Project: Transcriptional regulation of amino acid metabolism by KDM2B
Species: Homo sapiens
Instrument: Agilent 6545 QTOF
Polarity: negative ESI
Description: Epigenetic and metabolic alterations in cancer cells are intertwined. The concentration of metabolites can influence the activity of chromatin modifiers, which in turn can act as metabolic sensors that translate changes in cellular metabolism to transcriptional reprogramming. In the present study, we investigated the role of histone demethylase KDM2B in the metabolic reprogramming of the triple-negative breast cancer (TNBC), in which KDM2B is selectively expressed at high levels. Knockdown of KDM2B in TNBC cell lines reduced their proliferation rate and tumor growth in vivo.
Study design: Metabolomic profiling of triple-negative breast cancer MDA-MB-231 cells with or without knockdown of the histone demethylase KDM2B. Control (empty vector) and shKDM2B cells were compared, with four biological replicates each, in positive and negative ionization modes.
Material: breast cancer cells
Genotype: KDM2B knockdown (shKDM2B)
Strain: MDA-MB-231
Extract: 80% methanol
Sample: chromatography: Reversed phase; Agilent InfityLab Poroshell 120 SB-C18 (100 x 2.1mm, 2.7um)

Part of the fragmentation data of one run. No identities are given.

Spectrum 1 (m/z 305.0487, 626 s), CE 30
174.024 100
287.039 49
175.019 45
288.033 40
173.027 33
130.016 17
262.039 15
154.991 14
220.983 14
131.012 13
181.008 12
286.041 12
261.044 11
244.983 10
201.013 10
244.026 8
243.031 8
192.990 8

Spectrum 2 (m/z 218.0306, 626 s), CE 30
218.031 100
87.005 6
173.025 3
172.027 3
86.009 2
200.019 2
198.998 1
170.988 1
201.016 1
178.993 1
112.984 1
144.031 1
131.012 1
145.028 1
130.017 1

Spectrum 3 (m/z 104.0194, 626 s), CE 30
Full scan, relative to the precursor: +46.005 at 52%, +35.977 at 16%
63.933 100
96.943 98
59.068 84
85.953 82
77.023 81
82.959 81
95.020 80
68.021 80
80.093 79
83.070 78
73.958 75
84.115 75
51.989 74
65.007 72
95.996 71
72.064 70
85.024 69
79.001 66

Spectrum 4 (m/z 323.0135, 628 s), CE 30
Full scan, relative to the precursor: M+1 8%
219.005 100
198.998 88
239.010 21
242.988 16
178.993 13
262.995 11
192.987 10
214.994 9
78.957 8
259.015 7
107.883 6
166.202 6
141.930 5
201.897 5
139.052 5
65.007 5
53.004 4

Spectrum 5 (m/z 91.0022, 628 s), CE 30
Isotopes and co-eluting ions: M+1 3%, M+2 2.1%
73.635 100

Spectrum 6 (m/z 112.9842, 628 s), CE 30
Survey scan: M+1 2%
68.994 100
112.985 5
69.998 2
83.098 1

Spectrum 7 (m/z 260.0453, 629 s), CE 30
130.017 100
129.020 60
131.012 32
217.033 31
243.031 14
216.039 12
218.031 11
260.046 8
242.034 8
174.997 8
154.991 5
128.023 4
220.983 3
238.992 2
240.988 2
192.990 1

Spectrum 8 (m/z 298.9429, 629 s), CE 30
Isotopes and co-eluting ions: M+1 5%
298.943 100
214.994 2
238.992 2
79.956 1
258.999 1
98.955 1
218.987 1
174.999 1
195.025 1

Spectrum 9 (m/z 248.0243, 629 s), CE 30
218.031 100
174.022 75
202.020 74
219.027 62
203.015 57
175.019 46
217.032 25
228.990 23
130.017 21
176.997 18
118.991 18
173.027 18
131.012 18
226.992 16
201.021 15
112.984 15
188.997 12
206.987 11

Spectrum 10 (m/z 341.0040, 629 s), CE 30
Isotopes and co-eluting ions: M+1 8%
216.990 100
236.997 91
257.003 14
260.980 10
252.990 7
280.984 7
300.993 6
238.000 6
232.986 5
262.252 5
241.767 4
92.064 4

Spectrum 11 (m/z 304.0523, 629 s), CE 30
174.024 100
173.027 90
287.038 66
286.041 43
220.984 25
261.044 20
154.991 19
244.983 19
201.013 17
181.006 16
175.019 15
130.015 13
198.998 13
219.005 12
172.030 12
243.031 12
264.988 9
224.997 9

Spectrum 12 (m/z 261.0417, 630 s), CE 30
130.017 100
131.012 62
129.020 26
218.031 25
217.033 16
261.044 11
243.031 9
244.026 8
219.027 4
220.983 2
216.039 2
242.035 2
154.991 2

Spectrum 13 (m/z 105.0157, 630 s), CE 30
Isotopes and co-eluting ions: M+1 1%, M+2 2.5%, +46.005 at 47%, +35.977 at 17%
105.017 100
68.521 91
83.226 89
71.838 89
80.345 84

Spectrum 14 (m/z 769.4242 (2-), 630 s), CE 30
739.421 100
238.158 86
754.428 76
739.912 55
754.921 54
226.158 48
624.332 41
624.835 35
723.916 30
680.876 29
769.425 26
730.913 22
270.148 20
596.324 19
574.811 17
652.364 17
1404.775 17
740.413 17

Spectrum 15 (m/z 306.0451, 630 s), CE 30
175.019 100
174.022 78
288.034 54
287.039 21
131.012 19
289.033 19
262.039 15
173.027 11
130.016 11
244.025 10
220.983 7
263.035 6
154.991 6
245.023 6
181.008 6
261.040 4
201.013 4
218.031 4

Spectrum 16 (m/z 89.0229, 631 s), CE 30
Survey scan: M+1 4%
89.023 100
75.025 4
52.068 4
74.057 3
59.012 3

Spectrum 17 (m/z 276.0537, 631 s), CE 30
131.012 100
130.016 66
192.989 57
145.028 50
144.031 33
232.047 25
233.042 16
212.996 11
258.041 9
129.020 8
276.055 8
216.990 7
231.052 6
254.986 6
236.997 5
257.003 5
143.036 3
146.011 3

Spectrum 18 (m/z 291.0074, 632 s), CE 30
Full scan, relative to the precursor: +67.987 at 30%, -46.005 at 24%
186.999 100
207.004 58
130.016 29
131.012 28
230.988 23
145.028 17
218.031 14
71.967 12
166.992 11
204.991 11
129.020 10
244.029 9
227.011 7
250.994 7
270.980 7
262.039 7
210.999 6
245.023 6

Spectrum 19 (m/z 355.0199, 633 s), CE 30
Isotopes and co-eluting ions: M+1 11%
231.005 100
210.999 75
251.014 30
204.988 29
270.980 17
274.997 9
234.982 9
314.989 8
291.024 8
312.036 8
190.994 7
160.092 6

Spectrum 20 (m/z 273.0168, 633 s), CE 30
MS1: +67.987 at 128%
169.007 100
232.983 94
189.014 54
92.995 36
252.990 36
212.996 34
129.020 30
208.985 25
192.992 21
204.988 21
143.035 18
130.017 18
166.992 16
125.002 12
144.031 12
180.988 11
155.136 9
247.209 9

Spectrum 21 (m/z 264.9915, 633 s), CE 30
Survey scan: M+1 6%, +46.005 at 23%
112.984 100
68.994 47
131.012 16
244.983 15
264.991 14
224.997 14
133.016 11
219.027 11
204.991 9
216.990 6
218.031 5
197.003 5
103.000 5
130.017 5
181.008 5
178.990 4
247.021 4
246.026 4

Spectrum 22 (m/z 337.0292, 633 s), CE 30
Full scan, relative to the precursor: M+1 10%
232.982 100
213.014 64
193.008 53
252.990 27
204.988 24
186.997 15
166.992 10
257.007 10
274.897 9
297.001 9
209.002 9
72.951 7

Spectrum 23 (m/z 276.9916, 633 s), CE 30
131.012 100
192.987 91
145.028 54
130.017 35
233.043 20
212.996 19
144.031 16
232.047 14
216.992 12
236.997 10
245.023 7
256.983 5
258.041 5
259.039 5
188.997 3
178.033 2
146.011 2
65.893 2

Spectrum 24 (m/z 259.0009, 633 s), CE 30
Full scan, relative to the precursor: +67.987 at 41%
129.020 100
174.997 89
130.016 81
154.991 32
216.038 28
128.023 20
217.036 17
242.034 15
238.996 11
195.004 10
192.990 9
218.987 9
146.937 7
62.987 7
155.107 5
198.982 5
131.012 5
241.038 5

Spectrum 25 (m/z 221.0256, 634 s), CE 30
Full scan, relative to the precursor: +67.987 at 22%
175.019 100
154.991 38
221.024 29
174.024 25
131.012 19
89.003 15
137.000 12
92.994 10
185.874 9
180.990 8
103.919 7
192.987 6
200.997 6
191.014 5
113.001 5
112.010 4
69.083 4

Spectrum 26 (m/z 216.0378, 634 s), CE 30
216.038 100
86.008 8
197.001 6
174.997 5
199.022 5
176.995 5
194.986 4
131.012 3
171.102 3
152.996 3
87.006 2
166.992 2

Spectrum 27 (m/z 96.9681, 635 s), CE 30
78.957 100
79.956 6
72.315 2
53.439 2
93.722 1

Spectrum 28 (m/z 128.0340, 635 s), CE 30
128.034 100
72.953 50
62.991 46
116.941 45

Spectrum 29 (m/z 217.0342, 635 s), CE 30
217.033 100
86.009 6
87.005 5
172.027 4
200.019 3
199.022 2
176.997 2
144.031 2
171.030 1
197.003 1
133.009 1
130.017 1
131.012 1
152.996 1
61.974 1
63.060 1

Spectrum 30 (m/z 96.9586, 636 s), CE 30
96.958 100
78.957 71
79.956 4
72.134 1

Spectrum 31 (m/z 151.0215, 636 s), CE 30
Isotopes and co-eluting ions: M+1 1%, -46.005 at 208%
105.016 100
104.019 19
131.012 11
122.951 8
111.004 5
97.043 4
85.059 3

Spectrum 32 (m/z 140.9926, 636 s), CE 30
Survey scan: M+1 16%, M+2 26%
116.767 100
132.655 100
62.171 98
100.604 97
134.654 97
79.480 93
65.828 93
72.950 90

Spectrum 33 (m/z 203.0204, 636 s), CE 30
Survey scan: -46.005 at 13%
158.011 100
157.015 33
130.015 19
129.020 7
182.986 5
116.994 3
131.012 3
174.024 3
160.027 2
173.027 2
148.026 1
156.018 1
75.004 1

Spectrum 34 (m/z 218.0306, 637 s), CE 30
218.031 100
87.005 6
173.025 4
172.027 3
86.008 3
200.019 2
201.016 1
170.986 1
178.993 1
198.998 1
145.028 1
131.012 1
112.984 1
130.017 1
144.031 1
132.990 1
176.997 1

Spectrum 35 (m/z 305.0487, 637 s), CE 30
174.022 100
175.019 55
287.039 50
288.033 42
173.027 31
220.983 18
181.008 15
244.982 15
130.016 13
201.013 13
261.040 13
286.042 13
131.012 11
262.039 10
154.991 9
243.031 7
192.987 7
218.031 6

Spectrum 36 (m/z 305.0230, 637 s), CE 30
174.024 100
287.039 61
175.019 48
288.033 47
173.027 46
181.008 21
130.015 19
201.013 16
262.038 15
220.982 15
286.041 15
261.044 13
264.992 12
243.031 11
244.983 11
154.991 9
131.012 9
224.997 9

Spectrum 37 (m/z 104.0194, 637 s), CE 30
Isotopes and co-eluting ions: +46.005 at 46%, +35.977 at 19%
70.422 100
80.441 25
90.222 24
53.686 23
88.935 23
67.525 23
76.491 22
53.111 20

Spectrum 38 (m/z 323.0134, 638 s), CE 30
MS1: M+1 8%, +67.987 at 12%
219.005 100
198.999 69
239.009 28
70.895 18
192.990 17
262.995 13
242.988 13
214.994 13
178.993 11
222.981 11
282.978 10
78.957 6
216.987 6
302.989 5
97.099 4
110.050 4
104.952 4
96.968 4

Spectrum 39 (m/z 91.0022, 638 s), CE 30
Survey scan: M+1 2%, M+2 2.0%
79.686 100
75.472 92
82.666 92

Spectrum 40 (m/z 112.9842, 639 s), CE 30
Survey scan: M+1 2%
68.994 100
112.985 7
71.274 4
69.998 2
111.290 2
54.886 2
50.293 1
63.316 1
60.481 1
70.467 1
63.175 1
65.424 1
75.616 1

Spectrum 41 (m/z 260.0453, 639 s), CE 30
130.017 100
129.020 63
131.012 29
217.033 27
243.031 13
218.031 10
216.039 10
260.046 10
242.034 8
174.997 7
154.992 6
128.023 5
220.983 3
240.988 2
192.990 2
59.012 1
238.992 1
198.980 1

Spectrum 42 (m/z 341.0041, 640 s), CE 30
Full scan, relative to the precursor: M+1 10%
236.997 100
216.990 74
257.003 13
280.984 9
232.986 8
260.980 5
320.997 3
238.000 3
109.006 3
222.027 3

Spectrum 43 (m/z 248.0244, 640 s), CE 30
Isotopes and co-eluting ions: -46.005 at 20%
218.031 100
202.020 99
174.024 69
219.026 59
203.015 57
175.019 44
130.991 36
228.990 34
217.036 22
201.021 22
176.997 20
130.017 19
118.992 19
226.995 19
206.987 17
188.997 16
115.019 16
209.002 16

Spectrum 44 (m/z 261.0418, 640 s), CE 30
130.017 100
131.012 59
129.020 27
218.031 23
217.033 15
243.031 11
261.040 9
244.026 8
219.027 3
220.983 2
216.039 2
242.035 1
154.991 1

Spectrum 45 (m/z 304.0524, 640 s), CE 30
174.024 100
173.027 90
287.039 62
286.041 48
220.983 27
198.998 19
243.031 17
261.040 16
244.983 16
201.013 15
172.030 15
130.015 14
264.992 13
216.990 13
175.021 13
154.991 13
181.006 12
224.997 10

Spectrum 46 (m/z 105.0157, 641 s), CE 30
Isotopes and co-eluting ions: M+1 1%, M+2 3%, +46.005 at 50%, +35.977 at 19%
70.437 100
70.907 36
60.476 30

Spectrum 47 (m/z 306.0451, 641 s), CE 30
175.019 100
174.022 96
288.034 65
287.040 25
131.012 23
289.033 20
262.039 19
173.026 11
130.015 10
244.026 10
220.983 10
263.035 9
245.023 7
181.008 7
243.031 6
202.993 6
226.995 5
266.988 5

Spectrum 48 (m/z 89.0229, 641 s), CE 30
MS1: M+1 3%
89.023 100
60.992 8
71.012 5
75.075 4
54.958 3

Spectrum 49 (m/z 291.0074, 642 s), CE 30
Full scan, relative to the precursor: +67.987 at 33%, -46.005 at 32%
186.997 100
207.004 37
131.012 30
130.015 26
230.988 21
145.028 17
166.992 11
204.988 11
218.031 11
227.011 10
245.027 10
144.031 9
270.980 9
244.029 8
250.994 6
261.044 6
106.994 5
72.986 4

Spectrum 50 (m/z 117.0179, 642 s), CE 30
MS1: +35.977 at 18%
73.028 100
99.924 62
73.935 26

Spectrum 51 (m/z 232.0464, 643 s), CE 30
232.047 100
190.992 10
112.985 8
68.994 8
210.999 8
102.004 6
101.004 6
192.990 6
87.005 6
212.996 6
144.922 4
103.000 4
182.988 4
99.924 4
115.919 4
187.871 4
204.988 4
153.091 3

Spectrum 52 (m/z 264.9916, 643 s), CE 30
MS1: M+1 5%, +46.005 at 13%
112.984 100
68.994 52
264.992 8
131.012 6
244.982 6
219.026 5
133.016 5
216.989 5
224.997 4
204.991 4
194.989 4
218.031 4
130.017 3
103.000 3
144.990 3
132.019 2
176.997 2
247.021 2

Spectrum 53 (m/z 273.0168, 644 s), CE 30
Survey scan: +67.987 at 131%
232.982 100
169.007 84
252.989 46
189.015 45
204.988 33
212.996 30
129.020 24
130.017 20
208.985 18
143.035 18
192.992 17
166.992 13
144.031 12
180.990 12
157.008 11
137.999 9
66.038 8

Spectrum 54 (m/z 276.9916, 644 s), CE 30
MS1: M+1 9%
131.012 100
192.990 68
145.028 41
130.017 32
233.043 22
144.031 16
232.048 15
216.991 10
212.996 9
236.997 7
258.041 5
257.003 4
259.039 4
244.026 3
202.115 3
245.023 3
188.997 3
146.011 3

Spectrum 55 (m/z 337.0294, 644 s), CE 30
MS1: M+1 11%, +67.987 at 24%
232.986 100
213.014 68
193.007 47
204.988 38
252.990 31
166.992 15
256.983 13
173.001 12
249.000 10
103.969 9
233.987 9
237.000 9
110.950 8
129.844 7

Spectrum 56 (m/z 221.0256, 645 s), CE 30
175.019 100
154.991 39
174.024 28
89.003 18
131.012 15
180.990 10
176.018 9
137.000 8
200.997 8
185.874 8
157.008 8
92.995 7
145.028 6
191.014 6
113.001 6
103.919 5
192.990 5
203.015 5

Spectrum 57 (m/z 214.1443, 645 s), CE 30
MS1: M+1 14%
214.145 100
197.119 35
153.127 20
194.986 4
196.133 3
198.120 2
166.992 2
174.999 2
171.102 2
128.995 2
170.092 1

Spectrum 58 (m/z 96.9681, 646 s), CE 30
78.957 100
79.956 5

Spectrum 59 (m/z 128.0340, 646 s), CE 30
128.034 100
77.053 41
53.011 40
105.996 39

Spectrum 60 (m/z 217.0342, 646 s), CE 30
217.033 100
86.009 7
87.005 6
172.028 4
200.019 3
197.003 3
199.022 2
171.030 2
176.997 2
144.031 1
131.012 1
152.996 1
130.015 1
85.012 1
146.986 1
133.009 1
169.867 1

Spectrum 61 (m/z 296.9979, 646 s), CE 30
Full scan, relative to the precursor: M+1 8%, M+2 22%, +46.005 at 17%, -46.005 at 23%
112.984 100
68.994 49
256.983 8
216.990 6
162.998 6
276.993 5
226.995 4
213.017 3
66.014 3
259.265 2
221.117 2

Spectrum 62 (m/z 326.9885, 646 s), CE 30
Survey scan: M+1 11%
242.987 100
266.988 9
238.992 5
243.989 5
203.012 4
285.313 3
193.010 3

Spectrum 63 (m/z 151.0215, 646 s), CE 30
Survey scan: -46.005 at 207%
105.016 100
104.020 20
131.012 16
122.951 6
107.049 6
130.015 6

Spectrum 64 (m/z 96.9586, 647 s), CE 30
96.958 100
78.957 75
79.956 4
86.993 1

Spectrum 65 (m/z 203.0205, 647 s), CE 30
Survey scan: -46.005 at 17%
158.011 100
157.015 34
130.017 18
182.988 6
129.020 6
131.012 3
160.027 2
116.995 2
174.024 2
156.018 1
173.027 1

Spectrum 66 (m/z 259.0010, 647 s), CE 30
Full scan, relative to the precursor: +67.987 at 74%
129.020 100
130.017 78
174.997 56
216.038 32
154.991 21
128.023 20
238.991 18
217.033 17
242.035 16
131.012 11
146.937 11
192.990 10
219.005 10
195.004 9
187.096 9
199.001 7
215.042 6
62.987 5

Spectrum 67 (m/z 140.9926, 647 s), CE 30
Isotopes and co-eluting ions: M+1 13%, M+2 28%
65.920 100
79.842 92
53.333 91

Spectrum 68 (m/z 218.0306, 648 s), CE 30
218.031 100
87.005 5
173.025 4
172.027 3
200.019 2
86.009 2
170.986 2
201.016 1
198.998 1
145.028 1
178.993 1
112.984 1
154.991 1
130.017 1

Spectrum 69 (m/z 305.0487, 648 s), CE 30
174.024 100
175.019 52
287.039 51
173.027 41
288.034 38
220.983 17
244.982 16
131.013 14
130.015 12
264.989 12
262.038 12
261.039 12
244.029 11
181.008 10
154.991 10
286.041 9
201.013 9
216.990 7

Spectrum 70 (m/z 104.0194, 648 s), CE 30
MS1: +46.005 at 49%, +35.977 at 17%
59.924 100
77.307 96
66.531 89
65.634 82

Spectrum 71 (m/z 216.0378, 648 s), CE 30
216.038 100
86.009 11
199.022 6
194.986 6
197.001 6
87.005 5
176.997 5
198.123 4
171.030 4
146.986 3
130.017 3
166.992 3
59.012 3
154.131 3
152.996 2

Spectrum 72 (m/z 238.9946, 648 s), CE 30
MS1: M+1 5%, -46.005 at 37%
170.986 100
198.982 82
218.987 81
154.991 78
238.995 42
132.990 41
174.997 41
108.990 32
178.993 23
195.139 15
146.985 14
107.011 12
221.023 10
149.001 9
142.993 9
195.004 9
72.905 7

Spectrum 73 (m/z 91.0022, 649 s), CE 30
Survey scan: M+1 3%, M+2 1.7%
70.348 100
66.821 22
54.985 21

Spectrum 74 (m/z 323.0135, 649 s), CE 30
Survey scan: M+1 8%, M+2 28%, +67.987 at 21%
219.006 100
198.998 90
282.982 23
242.988 21
262.995 20
239.010 19
192.987 17
214.994 12
302.989 10
178.993 9
222.981 8
216.990 8
78.957 8
254.990 7
243.218 5
52.922 5
